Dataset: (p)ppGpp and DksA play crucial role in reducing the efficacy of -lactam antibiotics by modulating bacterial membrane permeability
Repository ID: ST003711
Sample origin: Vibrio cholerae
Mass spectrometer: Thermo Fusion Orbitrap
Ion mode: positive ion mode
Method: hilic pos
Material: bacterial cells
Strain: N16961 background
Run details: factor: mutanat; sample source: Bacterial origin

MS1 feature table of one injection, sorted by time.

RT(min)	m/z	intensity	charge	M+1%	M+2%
5.29	104.0530	1.0e4	-	-	-
5.29	98.9189	8.3e3	-	-	-
5.29	432.6143	7.7e3	-	-	-
5.29	168.1496	7.6e3	-	-	-
5.29	376.6781	6.8e3	-	-	-
5.29	524.5182	6.5e3	-	-	-
5.29	228.8130	6.0e3	-	-	-
5.29	504.5494	6.0e3	-	-	-
5.29	556.4914	4.8e3	-	-	-
5.29	271.8059	4.8e3	-	-	-
5.32	148.0427	2.3e4	-	-	-
5.32	300.2778	1.9e4	-	-	-
5.32	414.6181	1.2e4	-	-	-
5.32	162.1125	9.5e3	-	-	-
5.32	374.6556	9.2e3	-	-	-
5.32	474.5740	7.2e3	-	-	-
5.32	506.5466	7.0e3	-	-	-
5.32	116.0165	6.8e3	-	-	-
5.32	282.7519	6.3e3	-	-	-
5.32	300.7231	6.0e3	-	-	-
5.32	924.3583	5.0e3	-	-	-
5.32	598.4508	4.9e3	-	-	-
5.35	162.0761	2.6e4	-	-	-
5.35	322.7140	2.3e4	-	-	-
5.35	94.0653	2.1e4	-	-	-
5.35	96.9219	2.0e4	-	-	-
5.35	392.6521	1.8e4	-	-	-
5.35	398.1689	1.6e4	-	-	-
5.35	208.1444	1.4e4	-	-	-
5.35	378.6753	1.4e4	-	-	-
5.35	380.6726	1.2e4	-	-	-
5.35	398.6440	1.2e4	-	-	-
5.35	224.7931	1.1e4	-	-	-
5.35	297.1810	9.6e3	-	-	-
5.35	304.7428	9.5e3	-	-	-
5.35	456.6025	9.1e3	-	-	-
5.35	212.1394	7.0e3	-	-	-
5.35	188.1281	6.6e3	-	-	-
5.35	170.1288	6.4e3	-	-	-
5.35	906.3868	6.3e3	-	-	-
5.35	490.5479	5.9e3	-	-	-
5.35	450.5854	5.8e3	-	-	-
5.35	901.4313	5.6e3	-	-	-
5.35	172.1526	5.3e3	-	-	-
5.38	414.2154	5.7e4	-	-	-
5.38	473.2648	5.7e4	-	-	-
5.38	432.2382	3.6e4	-	-	-
5.38	199.1805	3.5e4	1	18	-
5.38	394.6493	3.1e4	-	-	-
5.38	453.1676	2.6e4	-	-	-
5.38	415.2117	2.3e4	-	-	-
5.38	173.1648	1.3e4	-	-	-
5.38	298.7258	1.2e4	-	-	-
5.38	230.0958	1.1e4	-	-	-
5.38	446.5910	9.0e3	-	-	-
5.38	324.7115	7.8e3	-	-	-
5.38	430.6171	7.2e3	-	-	-
5.38	370.6613	7.0e3	-	-	-
5.38	522.5209	7.0e3	-	-	-
5.38	315.1916	6.9e3	-	-	-
5.38	580.4791	6.7e3	-	-	-
5.38	534.2910	6.3e3	-	-	-
5.38	910.3811	5.5e3	-	-	-
5.38	884.4966	5.3e3	-	-	-
5.38	448.2542	5.3e3	-	-	-
5.38	438.6312	4.7e3	-	-	-
5.38	656.4090	4.6e3	-	-	-
5.38	652.4145	4.5e3	-	-	-
5.41	262.7580	5.0e4	-	-	-
5.41	466.5848	1.4e4	-	-	-
5.41	155.1179	1.3e4	-	-	-
5.41	448.5883	8.4e3	-	-	-
5.41	306.7400	7.5e3	-	-	-
5.41	600.4727	6.8e3	-	-	-
5.41	654.4116	6.8e3	-	-	-
5.41	636.4157	6.5e3	-	-	-
5.41	269.1609	4.3e3	-	-	-
5.44	185.1648	5.5e4	-	-	-
5.44	412.6206	2.9e4	-	-	-
5.44	555.0989	1.4e4	-	-	-
5.44	222.7960	1.1e4	-	-	-
5.44	634.4184	7.9e3	-	-	-
5.47	517.1432	6.5e4	1	14	-
5.47	775.8553	6.1e4	-	-	-
5.47	148.0969	5.9e4	-	-	-
5.47	152.0568	5.6e4	-	-	-
5.47	284.0990	4.6e4	-	-	-
5.47	302.1962	4.4e4	-	-	-
5.47	773.8581	4.0e4	-	-	-
5.47	779.8495	3.3e4	-	-	-
5.47	796.7846	3.1e4	-	-	-
5.47	148.0605	2.9e4	-	-	-
5.47	798.7817	2.7e4	-	-	-
5.47	771.8610	2.3e4	-	-	-
5.47	156.9840	2.2e4	-	-	-
5.47	268.1041	2.1e4	-	-	-
5.47	138.0550	2.1e4	-	-	-
5.47	315.0178	1.9e4	-	-	-
5.47	782.8076	1.7e4	-	-	-
5.47	501.1694	1.6e4	-	-	-
